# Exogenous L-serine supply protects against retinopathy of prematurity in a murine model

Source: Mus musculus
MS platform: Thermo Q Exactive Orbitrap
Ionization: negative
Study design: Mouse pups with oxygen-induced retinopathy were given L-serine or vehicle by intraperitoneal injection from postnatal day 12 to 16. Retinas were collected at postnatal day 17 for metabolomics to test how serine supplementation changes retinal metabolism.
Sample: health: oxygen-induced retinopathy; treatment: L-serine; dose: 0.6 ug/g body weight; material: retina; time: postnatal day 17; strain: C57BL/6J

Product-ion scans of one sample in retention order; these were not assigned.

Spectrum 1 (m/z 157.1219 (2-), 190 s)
mz[157.1220]=100
mz[130.0400]=4
mz[65.0131]=2
mz[115.0286]=2
mz[61.5152]=1
mz[62.2412]=1
mz[67.1823]=1
mz[100.6828]=1
mz[78.3880]=1
mz[88.4916]=1
mz[84.7168]=1
mz[89.8163]=1
mz[64.6826]=1
mz[134.0498]=1
mz[63.6940]=1
mz[61.9161]=1
mz[92.2036]=1
mz[62.5888]=1
mz[53.2202]=1
mz[88.8877]=1
mz[60.5962]=1
mz[79.3549]=1

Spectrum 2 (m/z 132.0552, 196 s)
mz[132.0555]=100
mz[67.0289]=83
mz[91.0290]=72
mz[105.0447]=34
mz[65.0133]=32
mz[64.0181]=19
mz[69.9182]=19
mz[81.0445]=17
mz[53.0794]=16
mz[117.9026]=15

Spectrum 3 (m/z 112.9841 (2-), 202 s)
mz[68.9944]=100
mz[112.9844]=2
mz[62.2401]=2
mz[100.6848]=1
mz[88.4937]=1
mz[78.3896]=1
mz[64.8234]=1
mz[60.4696]=1
mz[61.2494]=1
mz[134.0534]=1

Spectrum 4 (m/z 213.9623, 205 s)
mz[213.9625]=100
mz[134.0055]=55
mz[57.9744]=22
mz[150.0005]=8

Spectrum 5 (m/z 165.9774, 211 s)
mz[165.9776]=100
mz[134.0056]=21
mz[57.9744]=17
mz[102.0334]=2
mz[63.9432]=1

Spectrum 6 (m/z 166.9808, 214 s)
mz[166.9808]=100
mz[135.0092]=17
mz[57.9744]=13
mz[58.9777]=2
mz[134.0060]=2
mz[103.0366]=2
mz[58.9741]=1
mz[148.9717]=1
mz[134.0427]=1
mz[63.9432]=1
mz[85.0986]=1
mz[50.0328]=1
mz[91.0248]=1
mz[144.0212]=1

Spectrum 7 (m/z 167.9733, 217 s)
mz[167.9733]=100
mz[134.0055]=11
mz[136.0014]=10
mz[57.9744]=9
mz[59.9702]=9
mz[102.0332]=2
mz[69.9183]=1
mz[103.9129]=1

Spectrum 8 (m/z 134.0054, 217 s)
mz[134.0055]=100
mz[57.9744]=52

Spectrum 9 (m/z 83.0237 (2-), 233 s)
mz[83.0238]=100
mz[84.7172]=10
mz[88.4883]=10
mz[78.3854]=8
mz[60.4670]=7
mz[61.6484]=6
mz[62.2395]=6
mz[66.8790]=6
mz[62.1206]=6
mz[62.3183]=6
mz[67.7926]=6
mz[53.7258]=5
mz[69.9155]=5

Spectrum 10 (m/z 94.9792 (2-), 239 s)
mz[94.9793]=100
mz[76.9687]=84
mz[88.4889]=2
mz[84.7139]=2
mz[78.3860]=2
mz[64.5380]=2
mz[66.4318]=2
mz[100.6780]=1
mz[61.6465]=1
mz[78.3809]=1
mz[60.8565]=1
mz[61.7804]=1
mz[54.3801]=1
mz[56.6530]=1
mz[68.9905]=1
mz[53.7250]=1

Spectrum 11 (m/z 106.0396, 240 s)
mz[106.0397]=100
mz[65.0132]=24
mz[64.0179]=21
mz[79.0288]=1
mz[60.9230]=1
mz[89.1165]=1

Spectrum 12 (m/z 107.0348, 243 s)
mz[65.0132]=100
mz[107.0351]=67
mz[66.0083]=10
mz[64.0055]=3
mz[69.9204]=2
mz[66.0053]=2
mz[94.0837]=1
mz[88.8874]=1

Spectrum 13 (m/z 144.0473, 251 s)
mz[144.0469]=100
mz[116.0528]=7
mz[134.0471]=6
mz[53.9421]=6
mz[69.9192]=6
mz[69.8935]=6
mz[93.8902]=5

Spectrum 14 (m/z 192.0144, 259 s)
mz[63.9612]=100
mz[144.0477]=71
mz[57.9745]=12
mz[69.9163]=6
mz[128.0517]=5
mz[134.0431]=5
mz[192.0163]=4
mz[112.1373]=4
mz[62.9323]=4

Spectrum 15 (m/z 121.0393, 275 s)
mz[78.3861]=100
mz[88.4894]=91
mz[69.9191]=85
mz[66.4320]=66
mz[62.2409]=65
mz[79.5608]=63
mz[60.4666]=63
mz[61.6496]=62
mz[61.6464]=59
mz[62.3178]=57
mz[97.2653]=53
mz[71.1319]=51
mz[121.0386]=49
mz[115.5829]=49
mz[51.5236]=45

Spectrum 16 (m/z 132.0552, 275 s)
mz[132.0552]=100
mz[67.0289]=73
mz[91.0290]=72
mz[105.0440]=31
mz[81.0445]=17
mz[65.0132]=17

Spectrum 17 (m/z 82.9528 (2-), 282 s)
mz[82.9528]=100
mz[66.9579]=12
mz[61.6480]=2
mz[78.3861]=1
mz[62.1834]=1
mz[84.7197]=1
mz[69.9197]=1
mz[60.4673]=1
mz[54.3807]=1
mz[62.2420]=1
mz[52.5539]=1
mz[62.1192]=1
mz[64.8262]=1
mz[59.5734]=1
mz[60.8576]=1
mz[53.4016]=1
mz[53.9829]=1

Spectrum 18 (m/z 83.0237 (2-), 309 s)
mz[83.0237]=100
mz[62.5897]=9
mz[78.3847]=8
mz[69.9173]=7
mz[62.2413]=6
mz[86.8516]=6
mz[84.7147]=6
mz[80.9449]=6
mz[65.1131]=5
mz[62.3184]=5
mz[88.4885]=5
mz[67.1823]=5
mz[84.7198]=5
mz[88.8898]=5
mz[80.5434]=4
mz[98.0676]=4
mz[67.9463]=4
mz[61.9819]=4
mz[64.2539]=4
mz[74.9020]=4

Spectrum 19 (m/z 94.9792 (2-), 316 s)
mz[94.9793]=100
mz[76.9687]=81
mz[84.7152]=2
mz[68.0129]=2
mz[62.2391]=2
mz[62.1180]=2
mz[69.9167]=2
mz[78.3840]=1
mz[88.4878]=1
mz[62.8634]=1
mz[51.3681]=1
mz[62.3183]=1
mz[99.6959]=1
mz[61.5155]=1
mz[86.4083]=1
mz[51.6209]=1
mz[63.5545]=1
mz[78.9789]=1
mz[68.5649]=1
mz[77.3725]=1
mz[63.1383]=1
mz[65.1112]=1

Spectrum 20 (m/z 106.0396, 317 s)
mz[106.0397]=100
mz[65.0132]=23
mz[64.0179]=22
mz[69.9216]=1

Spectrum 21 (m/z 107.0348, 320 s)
mz[65.0132]=100
mz[107.0350]=77
mz[66.0084]=11
mz[64.0053]=3
mz[93.9289]=1
mz[77.0136]=1
mz[69.8975]=1
mz[84.0309]=1

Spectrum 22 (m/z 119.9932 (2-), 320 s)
mz[119.9934]=100
mz[76.9510]=23
mz[63.9612]=11
mz[88.4929]=8
mz[78.3874]=8
mz[62.2396]=6
mz[100.6860]=6
mz[84.7129]=6
mz[69.9192]=6
mz[134.0406]=5
mz[78.9759]=4
mz[62.6581]=4
mz[61.5154]=4
mz[78.7862]=4
mz[84.8839]=4
mz[115.6375]=4
mz[94.6842]=4
mz[60.0814]=4
mz[51.8532]=4
mz[62.1199]=4
mz[54.2698]=3
mz[73.8955]=3

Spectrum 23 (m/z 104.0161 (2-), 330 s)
mz[104.0163]=100
mz[76.0215]=25
mz[61.2504]=12
mz[78.3883]=11
mz[100.6845]=9
mz[84.7161]=9
mz[62.7269]=9
mz[64.1149]=9
mz[63.8324]=8
mz[88.8886]=8
mz[69.9185]=7
mz[60.9740]=7
mz[62.7236]=6
mz[62.1846]=6
mz[66.2808]=6
mz[59.1965]=5

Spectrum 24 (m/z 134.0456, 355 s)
mz[134.0458]=100
mz[107.0349]=33
mz[92.0241]=10
mz[65.0132]=2
mz[68.0240]=1

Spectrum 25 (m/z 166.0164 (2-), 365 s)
mz[166.0166]=100
mz[79.9561]=47
mz[106.9795]=10
mz[80.9639]=6
mz[124.0057]=3
mz[102.0547]=2
mz[100.0390]=2
mz[78.3868]=2
mz[84.7154]=1
mz[61.5156]=1
mz[58.0285]=1
mz[134.0432]=1
mz[87.2973]=1
mz[62.1192]=1
mz[108.1145]=1
mz[69.9209]=1
mz[81.1425]=1
mz[88.4942]=1
mz[110.6286]=1
mz[62.7252]=1
mz[101.9077]=1
mz[62.3176]=1

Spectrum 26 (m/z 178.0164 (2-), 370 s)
mz[178.0167]=100
mz[79.9560]=23
mz[80.9638]=20
mz[70.0286]=10
mz[106.9794]=9
mz[150.0219]=8
mz[62.2413]=2
mz[100.6848]=2
mz[88.4903]=2
mz[78.3845]=2
mz[60.9872]=2
mz[86.4078]=2
mz[63.4143]=2
mz[62.1187]=2
mz[62.1840]=2
mz[69.9196]=2
mz[84.7191]=2
mz[134.0434]=1
mz[81.7491]=1
mz[62.7523]=1
mz[61.3840]=1
mz[110.8294]=1

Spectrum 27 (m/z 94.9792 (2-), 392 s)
mz[94.9793]=100
mz[76.9687]=83
mz[61.2513]=3
mz[79.9561]=2
mz[88.4884]=2
mz[100.6803]=2
mz[61.1196]=2
mz[68.0128]=2
mz[66.8794]=2
mz[84.7205]=1
mz[78.3839]=1
mz[62.7535]=1
mz[62.7246]=1
mz[62.2413]=1
mz[64.9671]=1
mz[79.7562]=1
mz[53.5308]=1
mz[62.1831]=1

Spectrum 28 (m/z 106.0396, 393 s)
mz[106.0397]=100
mz[65.0132]=21
mz[64.0180]=19
mz[69.9185]=1

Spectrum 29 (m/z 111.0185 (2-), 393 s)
mz[111.0184]=100
mz[63.4138]=21
mz[78.3876]=19
mz[84.7175]=19
mz[87.5233]=18
mz[78.3921]=18
mz[68.7212]=17
mz[88.4959]=17
mz[69.9214]=17
mz[63.8313]=17
mz[68.9990]=16
mz[92.4444]=15
mz[58.8233]=15
mz[69.8943]=15
mz[94.0407]=14

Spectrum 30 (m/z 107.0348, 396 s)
mz[65.0132]=100
mz[107.0350]=68
mz[66.0084]=14
mz[69.9178]=3
mz[64.0054]=3
mz[84.8816]=2
